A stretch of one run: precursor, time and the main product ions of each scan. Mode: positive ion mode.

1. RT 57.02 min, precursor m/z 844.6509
>50%: [184.073]
<15%: [146.981, 157.086, 274.223, 308.007, 310.004, 314.092, 341.810, 490.897, 659.598, 661.458, 661.539, 785.537]

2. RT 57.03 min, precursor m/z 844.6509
>50%: [659.662, 786.703]
15-50%: [703.620, 785.680]
<15%: [184.014, 310.076, 462.391, 463.481, 645.767, 661.576, 746.703, 784.784, 826.181, 826.857]

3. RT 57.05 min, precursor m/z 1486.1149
>50%: [718.634, 768.735]
<15%: [577.653, 627.467, 681.666, 719.631, 741.682, 766.692, 782.740, 951.756, 1220.828, 1427.023, 1468.455, 1486.129]

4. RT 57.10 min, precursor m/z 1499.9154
>50%: [184.073]
15-50%: [146.982]
<15%: [125.000, 141.067, 234.863, 234.878, 568.025, 645.791, 753.478, 797.293, 837.647, 1084.112, 1427.924, 1438.321]

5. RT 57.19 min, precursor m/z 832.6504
>50%: [184.073, 649.516]
15-50%: [146.982]
<15%: [125.000, 185.077, 341.304, 369.159, 369.210, 469.268, 489.238, 627.534, 691.459, 745.480, 773.508]

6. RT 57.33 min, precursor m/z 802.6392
>50%: [184.041]
15-50%: [184.992, 390.383, 416.373, 603.626]
<15%: [186.032, 387.382, 413.471, 442.394, 617.778, 743.646, 744.703, 759.647, 784.827]

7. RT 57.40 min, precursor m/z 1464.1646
>50%: [720.676, 744.639]
<15%: [718.653, 719.921, 733.743, 734.683, 745.655, 746.659, 758.663, 759.672, 805.725, 903.724, 927.666, 1405.222]

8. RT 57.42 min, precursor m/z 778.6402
>50%: [184.073]
15-50%: [185.077, 186.078]
<15%: [120.966, 124.999, 146.982, 164.008, 187.081, 389.304, 462.332, 504.343, 615.527, 637.513, 719.498]

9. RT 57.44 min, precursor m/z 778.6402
>50%: [390.310, 637.645]
15-50%: [184.042, 389.353, 392.348, 393.328, 760.696]
<15%: [185.018, 391.364, 394.396, 523.435, 593.652, 719.717, 735.645]

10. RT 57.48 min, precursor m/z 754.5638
>50%: [164.008, 591.534, 613.516]
15-50%: [120.966, 146.982, 389.305, 390.308, 391.311, 711.493]
<15%: [95.085, 266.284, 365.264, 571.463, 695.505]

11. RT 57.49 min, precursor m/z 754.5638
>50%: [364.322, 365.308, 390.367]
15-50%: [366.301, 389.372, 391.364, 613.630, 695.602, 711.580, 736.675]
<15%: [266.335, 267.297, 631.646, 735.675]

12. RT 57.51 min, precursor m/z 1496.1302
>50%: [184.073]
15-50%: [185.077]
<15%: [98.984, 104.107, 125.000, 186.077, 198.089, 599.835, 670.161, 697.957, 746.475, 784.286, 784.952, 1350.827]

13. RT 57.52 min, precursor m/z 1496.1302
>50%: [721.679, 722.680, 775.694, 776.690, 1124.955, 1136.761, 1137.517]
15-50%: [720.768, 723.751, 735.695, 774.735, 777.666, 1123.721, 1438.168]

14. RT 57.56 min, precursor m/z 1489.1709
>50%: [744.651, 746.656]
15-50%: [745.704]
<15%: [720.682, 758.671, 759.662, 760.674, 770.668, 784.801, 831.836, 927.685, 928.764, 929.715, 1431.117]

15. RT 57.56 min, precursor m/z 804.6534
>50%: [184.073]
15-50%: [185.077, 186.078, 605.550, 649.517]
<15%: [95.085, 120.966, 125.000, 146.982, 164.008, 341.306, 627.533, 663.533, 745.516]

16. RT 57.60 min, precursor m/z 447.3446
>50%: [141.057, 289.136]
15-50%: [85.054, 99.039, 307.186]
<15%: [83.027, 148.958, 166.933, 287.803, 429.494, 431.296]

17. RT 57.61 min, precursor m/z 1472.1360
>50%: [796.623]
15-50%: [722.894, 740.706, 742.623, 746.687, 749.984, 754.566, 769.731, 770.658, 875.523, 968.929, 1113.115, 1190.383, 1413.293]

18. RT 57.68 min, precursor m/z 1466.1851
>50%: [720.685, 746.686]
15-50%: [760.674]
<15%: [719.944, 721.663, 722.689, 734.706, 744.734, 745.875, 747.666, 748.694, 903.708, 929.759, 1407.123]

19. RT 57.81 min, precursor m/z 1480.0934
>50%: [720.717, 734.667, 746.741, 760.679]
15-50%: [733.768, 747.714, 748.724, 774.789, 778.664]
<15%: [732.846, 761.763, 777.703, 1334.078, 1421.278]

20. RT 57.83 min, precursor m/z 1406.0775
>50%: [702.660, 703.682, 704.668]
15-50%: [339.316, 364.311, 365.306, 925.950, 926.927]
<15%: [340.317, 366.375, 561.632, 562.716, 563.638, 925.036]

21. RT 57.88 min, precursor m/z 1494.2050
>50%: [746.731, 747.709, 748.684]
15-50%: [761.745]
<15%: [720.700, 749.658, 760.712, 762.778, 832.802, 871.698, 929.736, 930.753, 931.744, 1435.203]

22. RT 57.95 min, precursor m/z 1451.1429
>50%: [746.726, 747.738, 748.734, 749.726]
<15%: [364.422, 550.908, 702.690, 720.718, 750.955, 760.830, 768.701, 925.183, 931.619, 1392.236]

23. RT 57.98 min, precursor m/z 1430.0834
>50%: [390.273, 702.598, 703.607, 728.663, 729.614, 951.832]
15-50%: [339.273, 364.246, 391.270, 950.800]
<15%: [340.260, 561.637, 587.582, 588.598]

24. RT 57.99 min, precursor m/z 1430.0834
>50%: [702.599, 728.611]
15-50%: [339.331, 364.252, 390.310, 950.911]
<15%: [462.343, 561.601, 587.627, 684.661, 710.652, 725.714, 726.757, 950.199]

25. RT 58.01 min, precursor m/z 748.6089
>50%: [184.073]
15-50%: [185.077]
<15%: [125.000, 186.078]

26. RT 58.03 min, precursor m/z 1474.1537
>50%: [746.664, 772.526]
15-50%: [994.843]
<15%: [462.481, 629.716, 630.651, 704.801, 754.762, 769.554, 770.773, 1022.845, 1390.838, 1414.584, 1452.677]

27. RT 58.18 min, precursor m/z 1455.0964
>50%: [339.289]
15-50%: [361.273, 390.277, 563.539]
<15%: [95.085, 109.101, 121.101, 135.117, 184.073, 265.253, 292.300, 340.291, 362.277, 587.544]

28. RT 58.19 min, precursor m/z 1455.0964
>50%: [728.695]
15-50%: [390.343, 563.671, 704.660, 752.701, 753.726, 754.694, 976.917]
<15%: [339.312, 392.352, 587.653, 703.705, 727.927, 954.930]

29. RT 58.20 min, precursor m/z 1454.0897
>50%: [752.621]
15-50%: [392.283, 702.596, 952.805, 974.747]
<15%: [339.255, 361.247, 364.235, 561.529, 611.555, 726.585, 734.648, 750.677, 751.858]

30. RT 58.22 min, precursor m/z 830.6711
>50%: [184.039, 631.713, 645.705, 689.695, 771.669]
15-50%: [772.779, 787.661, 812.783]
<15%: [470.404, 647.646, 707.813, 770.682, 788.754, 813.687]

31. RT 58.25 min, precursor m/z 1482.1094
>50%: [720.679, 762.691]
15-50%: [734.726, 735.840, 747.694, 748.801, 753.679, 776.730]
<15%: [719.755, 721.769, 746.662, 752.733, 761.757, 945.866]

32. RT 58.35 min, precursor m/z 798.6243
>50%: [183.977]
15-50%: [184.947]
<15%: [185.951, 511.410, 657.662, 737.728, 738.620, 739.578, 755.531]

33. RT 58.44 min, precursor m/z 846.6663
>50%: [184.073]
<15%: [104.107, 125.000, 146.982, 283.263, 309.279, 663.566, 787.552]

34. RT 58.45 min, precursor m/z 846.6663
>50%: [184.014, 661.727, 787.693, 788.750]
15-50%: [283.307, 705.737, 786.795]
<15%: [309.304, 534.554, 552.564, 660.643, 663.708, 828.769, 829.876]

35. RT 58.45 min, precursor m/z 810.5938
>50%: [146.982, 184.074, 627.533]
15-50%: [605.552, 628.536, 751.526]
<15%: [125.000, 185.077, 265.253, 467.254, 469.268, 606.554, 752.530, 810.599]

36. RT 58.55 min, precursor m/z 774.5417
>50%: [184.006, 731.578]
15-50%: [633.619]
<15%: [185.014, 185.989, 414.335, 463.271, 481.279, 651.659]

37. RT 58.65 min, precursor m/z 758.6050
>50%: [184.045]
15-50%: [617.668]
<15%: [489.319, 490.364, 504.429, 518.482, 616.823, 637.626, 638.651, 659.657, 660.666, 698.603, 699.613, 740.791]

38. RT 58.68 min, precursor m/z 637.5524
>50%: [307.313]
15-50%: [619.616]
<15%: [185.157, 211.116, 213.177, 289.320, 293.295, 305.314, 311.264, 313.297, 563.608, 579.690, 581.481, 601.659]

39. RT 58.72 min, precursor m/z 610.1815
>50%: [355.070]
15-50%: [221.085, 281.051, 285.010]
<15%: [147.066, 149.045, 239.095, 266.999, 299.062, 326.966, 344.977, 400.985, 415.037, 418.995]

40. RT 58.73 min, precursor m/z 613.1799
>50%: [356.071, 357.068, 358.068]
15-50%: [149.045, 221.084, 222.085, 223.081, 281.052, 283.048, 285.010, 286.010, 287.007, 355.070, 403.983]

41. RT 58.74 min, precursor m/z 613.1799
>50%: [356.118, 357.100, 358.111]
15-50%: [355.121]
<15%: [221.054, 222.142, 281.057, 282.105, 283.052, 372.158, 373.148, 374.215, 580.301, 596.136]

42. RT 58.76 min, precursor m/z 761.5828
>50%: [183.970]
<15%: [184.967, 294.250, 295.264, 296.342, 496.462, 636.604, 637.653]

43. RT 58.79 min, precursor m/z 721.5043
>50%: [184.025]
15-50%: [185.022]
<15%: [186.056, 359.437, 575.710, 579.820, 580.682, 581.674, 597.629, 598.774, 663.607, 703.858, 704.798, 705.715]

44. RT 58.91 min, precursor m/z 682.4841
>50%: [665.518]
15-50%: [584.709, 664.614]
<15%: [364.286, 367.447, 380.421, 412.410, 441.046, 528.989, 562.886, 563.707, 581.719, 613.195, 626.622]

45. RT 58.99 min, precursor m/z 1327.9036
>50%: [663.545, 664.557]
15-50%: [495.331, 496.346, 551.428, 552.414, 607.471, 608.479, 665.565]
<15%: [439.291, 440.229, 497.353, 553.390, 609.474]

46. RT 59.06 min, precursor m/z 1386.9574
>50%: [725.468]
<15%: [484.322, 726.970, 789.629, 810.727, 836.864, 877.812, 943.133, 1130.715, 1168.206, 1316.391, 1351.137, 1359.240, 1369.428]

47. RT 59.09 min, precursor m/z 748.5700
>50%: [607.671]
15-50%: [184.027]
<15%: [185.021, 186.030, 364.304, 605.686, 606.752, 608.481]

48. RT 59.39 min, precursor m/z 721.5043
>50%: [184.061]
15-50%: [580.564]
<15%: [185.034, 464.461, 575.725, 597.707, 601.794, 606.767, 623.750, 661.617, 685.774, 703.659, 704.815]

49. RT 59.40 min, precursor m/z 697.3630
>50%: [323.373, 680.280]
15-50%: [305.352, 340.046]
<15%: [151.157, 165.167, 209.241, 223.213, 551.587, 573.670, 599.718, 677.698, 678.822]

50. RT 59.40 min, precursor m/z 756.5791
>50%: [363.290, 364.293, 365.296]
15-50%: [393.296]
<15%: [95.085, 146.982, 184.073, 295.319, 391.320, 392.295, 392.321, 394.298, 615.574, 697.518]

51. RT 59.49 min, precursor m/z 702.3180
>50%: [364.259]
15-50%: [339.293]
<15%: [266.243, 390.314, 392.377, 561.657, 642.670, 683.900, 684.618, 685.540]

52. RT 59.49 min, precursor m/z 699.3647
>50%: [323.348, 682.438]
15-50%: [305.355, 324.389, 340.084, 342.108, 681.779]
<15%: [210.226, 294.358, 306.367, 341.127, 669.465, 680.382, 683.075]

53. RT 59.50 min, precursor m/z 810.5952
>50%: [146.982, 627.532]
15-50%: [184.073, 605.551, 751.525]
<15%: [95.085, 109.101, 265.253, 467.254, 469.269, 606.554, 628.536, 752.529, 810.600]

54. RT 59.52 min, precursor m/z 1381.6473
>50%: [814.806, 815.881]
15-50%: [568.930, 782.831, 813.338, 814.121, 816.837, 1016.914, 1363.537, 1364.223]
<15%: [973.789, 1015.978, 1178.020, 1280.800]

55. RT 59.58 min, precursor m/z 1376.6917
>50%: [1012.801, 1277.555, 1359.352]
15-50%: [544.667, 749.534, 836.824, 983.788, 1035.605, 1051.704, 1071.276, 1099.407, 1112.788, 1260.469, 1334.280]

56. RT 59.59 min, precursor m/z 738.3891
>50%: [695.525]
<15%: [163.858, 294.285, 295.267, 361.351, 378.248, 400.268, 414.297, 597.620, 613.576, 614.607, 615.609, 679.430, 720.696]

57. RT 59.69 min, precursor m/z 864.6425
>50%: [183.947]
15-50%: [679.670, 782.638, 805.622]
<15%: [578.510, 657.660, 679.018, 681.727, 766.745, 777.673, 804.717, 806.635, 846.100, 846.902]

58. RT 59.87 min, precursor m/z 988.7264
>50%: [826.762, 970.815]
15-50%: [663.606, 664.789, 810.688, 865.638, 903.767, 906.650, 914.775, 928.643, 929.522, 931.228, 952.918, 971.778]

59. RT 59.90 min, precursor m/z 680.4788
>50%: [662.698, 663.651]
15-50%: [620.611, 622.703, 624.615, 661.885]
<15%: [310.217, 535.699, 548.353, 583.655, 593.941, 644.660, 645.692, 664.581]

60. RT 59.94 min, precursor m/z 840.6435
>50%: [183.969, 655.636]
<15%: [185.068, 207.923, 633.690, 654.864, 717.594, 742.633, 753.643, 780.763, 781.610, 782.681, 797.569, 822.900]

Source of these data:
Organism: Homo sapiens
MS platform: LTQ Orbitrap Velos
Preparation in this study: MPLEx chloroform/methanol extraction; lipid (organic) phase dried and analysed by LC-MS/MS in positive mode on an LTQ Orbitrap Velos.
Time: 0 hours
Material: Calu-3 2B4 cells
Treatment: MERS-CoV expressing RFP infection
Method: lipidomics, positive mode
Dataset: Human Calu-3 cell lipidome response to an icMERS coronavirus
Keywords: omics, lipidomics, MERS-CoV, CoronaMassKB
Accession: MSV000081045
